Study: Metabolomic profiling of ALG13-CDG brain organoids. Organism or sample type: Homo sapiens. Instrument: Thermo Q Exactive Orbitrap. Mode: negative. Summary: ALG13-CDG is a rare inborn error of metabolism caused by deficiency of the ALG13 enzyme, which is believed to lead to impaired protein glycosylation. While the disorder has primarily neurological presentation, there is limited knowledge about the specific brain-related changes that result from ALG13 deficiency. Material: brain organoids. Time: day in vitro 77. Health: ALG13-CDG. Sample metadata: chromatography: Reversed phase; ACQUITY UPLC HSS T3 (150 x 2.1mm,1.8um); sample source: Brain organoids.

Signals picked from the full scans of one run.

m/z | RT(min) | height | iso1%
211.134 | 25.66 | 1.1e7 | 13
194.119 | 25.66 | 6.2e5 | -
338.197 | 25.72 | 8.3e5 | -
302.197 | 25.73 | 2.0e6 | 20
145.087 | 25.73 | 1.7e6 | -
298.275 | 25.73 | 1.2e6 | 23
130.944 | 25.74 | 1.6e7 | -
282.171 | 25.74 | 2.5e6 | 16
328.285 | 25.75 | 1.2e7 | 18
183.139 | 25.75 | 1.8e6 | -
201.150 | 25.75 | 1.2e6 | -
141.092 | 25.77 | 1.3e7 | -
223.020 | 25.77 | 1.6e6 | -
196.171 | 25.77 | 1.3e6 | -
240.124 | 25.77 | 5.6e5 | -
127.001 | 25.78 | 1.9e6 | -
327.228 | 25.81 | 2.2e6 | 17
262.145 | 25.81 | 6.0e5 | -
371.255 | 25.84 | 2.7e6 | 22
73.030 | 25.86 | 3.5e6 | -
298.166 | 25.86 | 1.4e6 | 16
267.208 | 25.86 | 7.9e5 | -
242.176 | 25.87 | 1.5e7 | -
312.218 | 25.87 | 2.9e6 | 17
292.155 | 25.89 | 1.8e6 | -
243.179 | 25.89 | 2.3e6 | -
252.197 | 25.89 | 2.0e6 | 17
415.318 | 25.89 | 7.1e5 | -
359.254 | 25.90 | 2.7e6 | 21
335.210 | 25.90 | 6.0e5 | -
116.929 | 25.91 | 8.3e6 | -
251.213 | 25.91 | 2.5e6 | -
357.239 | 25.91 | 1.7e6 | 20
354.191 | 25.91 | 1.3e6 | -
171.122 | 25.91 | 9.9e5 | -
445.187 | 25.91 | 6.6e5 | -
526.387 | 25.91 | 5.9e5 | 35
102.056 | 25.92 | 2.8e6 | -
265.200 | 25.92 | 5.6e5 | -
308.186 | 25.93 | 1.2e6 | 19
252.160 | 25.94 | 1.1e6 | -
223.028 | 25.94 | 6.2e5 | -
329.244 | 25.95 | 3.3e6 | 20
239.060 | 25.95 | 2.3e6 | -
325.202 | 25.95 | 1.2e6 | -
240.197 | 25.95 | 6.7e5 | -
310.202 | 25.97 | 1.1e7 | 18
327.265 | 25.97 | 7.4e5 | -
116.929 | 25.98 | 9.2e6 | -
228.160 | 25.98 | 7.2e6 | 14
192.139 | 25.98 | 5.0e6 | 13
264.197 | 25.98 | 3.5e6 | -
100.077 | 25.98 | 8.5e5 | -
316.212 | 25.99 | 1.4e6 | -
335.233 | 26.01 | 1.1e6 | 22
281.223 | 26.05 | 4.1e6 | 18
561.403 | 26.05 | 7.0e5 | 42
334.249 | 26.06 | 6.8e6 | 21
292.192 | 26.06 | 3.1e6 | 17
299.186 | 26.06 | 1.1e6 | -
181.124 | 26.06 | 1.0e6 | -
384.239 | 26.06 | 6.4e5 | -
208.134 | 26.07 | 6.7e6 | -
186.150 | 26.07 | 7.2e5 | -
73.030 | 26.08 | 3.1e6 | -
269.139 | 26.08 | 9.6e5 | -
243.160 | 26.08 | 8.4e5 | -
401.338 | 26.09 | 1.1e6 | 27
209.138 | 26.10 | 7.6e5 | -
372.202 | 26.10 | 6.6e5 | -
322.202 | 26.11 | 8.9e5 | -
354.228 | 26.12 | 6.2e6 | 21
250.181 | 26.13 | 1.2e6 | -
241.156 | 26.16 | 1.2e6 | -
223.083 | 26.16 | 6.8e5 | -
283.104 | 26.17 | 2.7e6 | -
345.275 | 26.17 | 2.0e6 | -
368.316 | 26.17 | 9.0e5 | 27
187.134 | 26.17 | 8.3e5 | -
329.216 | 26.17 | 8.0e5 | -
393.348 | 26.17 | 7.0e5 | -
352.248 | 26.19 | 6.0e5 | -
365.244 | 26.20 | 2.8e6 | 21
395.255 | 26.21 | 8.1e5 | -
326.233 | 26.25 | 1.4e7 | 19
302.189 | 26.25 | 7.0e5 | -
303.228 | 26.25 | 6.2e5 | -
266.212 | 26.26 | 6.1e6 | 16
140.108 | 26.26 | 2.5e6 | -
194.155 | 26.26 | 1.1e6 | -
355.223 | 26.26 | 8.6e5 | -
318.228 | 26.26 | 8.3e5 | -
493.365 | 26.26 | 6.3e5 | -
242.176 | 26.27 | 6.7e6 | 13
142.124 | 26.27 | 5.2e6 | 9
383.255 | 26.27 | 5.0e6 | 24
323.233 | 26.27 | 3.1e6 | -
256.192 | 26.27 | 2.3e6 | 15
324.178 | 26.27 | 9.9e5 | -
224.075 | 26.27 | 7.3e5 | -
416.022 | 26.28 | 2.5e6 | 11
279.207 | 26.28 | 1.6e6 | 21
296.132 | 26.28 | 1.4e6 | -
282.207 | 26.29 | 1.4e7 | 17
326.197 | 26.29 | 1.7e6 | -
250.145 | 26.30 | 1.4e6 | -
309.218 | 26.30 | 1.4e6 | -
223.145 | 26.30 | 9.7e5 | -
315.192 | 26.30 | 9.6e5 | -
369.275 | 26.30 | 6.5e5 | -
236.105 | 26.31 | 2.2e6 | 14
264.160 | 26.31 | 8.7e5 | -
286.202 | 26.32 | 1.7e6 | 18
324.237 | 26.32 | 6.7e5 | -
116.929 | 26.33 | 7.8e6 | -
372.239 | 26.33 | 1.7e6 | -
221.155 | 26.33 | 1.5e6 | 16
220.147 | 26.33 | 7.6e5 | -
255.179 | 26.35 | 7.0e5 | -
239.165 | 26.36 | 7.9e5 | -
73.030 | 26.38 | 3.0e6 | -
116.929 | 26.39 | 8.9e6 | -
309.170 | 26.39 | 3.2e6 | 20
315.228 | 26.39 | 1.0e6 | -
312.290 | 26.40 | 8.4e6 | 21
283.239 | 26.41 | 4.1e6 | 16
369.239 | 26.41 | 3.3e6 | 23
319.215 | 26.41 | 1.5e6 | 15
363.228 | 26.41 | 9.5e5 | 26
240.197 | 26.46 | 7.2e5 | -
174.114 | 26.46 | 5.8e5 | -
195.139 | 26.47 | 5.6e5 | -
239.129 | 26.48 | 3.1e6 | 15
395.328 | 26.48 | 1.3e6 | -
254.212 | 26.48 | 6.0e5 | -
262.181 | 26.49 | 1.3e6 | 18
427.282 | 26.49 | 7.8e5 | -
385.307 | 26.50 | 1.2e6 | 23
412.270 | 26.50 | 7.3e5 | -
130.944 | 26.52 | 1.8e7 | -
566.455 | 26.52 | 7.8e5 | 33
238.218 | 26.52 | 7.3e5 | -
339.301 | 26.53 | 7.6e6 | 20
278.176 | 26.53 | 2.8e6 | 17
375.278 | 26.53 | 1.4e6 | 21
401.338 | 26.54 | 1.5e6 | 22
198.114 | 26.54 | 9.4e5 | -
227.176 | 26.55 | 3.9e6 | 13
183.187 | 26.55 | 3.2e6 | 12
181.171 | 26.55 | 8.3e5 | -
241.192 | 26.56 | 6.7e5 | -
329.208 | 26.57 | 1.7e6 | -
318.184 | 26.57 | 1.3e6 | -
496.340 | 26.57 | 1.3e6 | 24
509.360 | 26.57 | 1.2e6 | 30
234.150 | 26.57 | 1.2e6 | -
370.223 | 26.57 | 9.4e5 | -
305.163 | 26.57 | 7.1e5 | -
269.187 | 26.58 | 8.5e6 | 14
199.145 | 26.58 | 8.0e6 | 10
340.212 | 26.58 | 6.4e6 | 19
216.160 | 26.58 | 2.3e6 | 10
316.168 | 26.58 | 7.7e5 | -
342.228 | 26.59 | 1.7e7 | 18
344.243 | 26.60 | 6.0e6 | 19
154.088 | 26.60 | 1.4e6 | -
281.195 | 26.60 | 7.5e6 | 7
320.222 | 26.60 | 1.1e6 | 22
279.136 | 26.60 | 5.6e5 | -
325.201 | 26.61 | 1.8e6 | 22
236.129 | 26.61 | 1.7e6 | 13
256.228 | 26.61 | 1.1e6 | -
236.166 | 26.61 | 6.8e5 | -
702.517 | 26.62 | 2.1e6 | 41
316.249 | 26.63 | 2.3e6 | 17
480.217 | 26.63 | 9.5e5 | -
276.160 | 26.64 | 1.0e7 | 16
697.538 | 26.64 | 2.5e6 | 43
294.171 | 26.64 | 2.0e6 | 20
436.282 | 26.64 | 6.9e5 | -
575.419 | 26.65 | 2.7e6 | 33
347.233 | 26.65 | 6.8e5 | -
384.242 | 26.66 | 1.3e6 | 23
259.137 | 26.67 | 1.4e6 | -
356.243 | 26.67 | 8.5e5 | -
629.465 | 26.68 | 7.1e5 | 41
366.228 | 26.68 | 5.7e5 | -
319.202 | 26.70 | 5.8e5 | -
373.270 | 26.71 | 1.5e6 | -
266.212 | 26.73 | 8.2e6 | 17
306.171 | 26.73 | 7.7e5 | -
409.271 | 26.74 | 8.0e5 | 29
302.189 | 26.74 | 7.9e5 | -
300.218 | 26.75 | 2.2e6 | -
326.233 | 26.76 | 1.2e7 | 19
327.228 | 26.76 | 1.6e6 | -
380.244 | 26.76 | 6.6e5 | -
281.223 | 26.77 | 1.4e7 | 17
312.290 | 26.77 | 1.2e7 | -
306.207 | 26.77 | 7.9e6 | 18
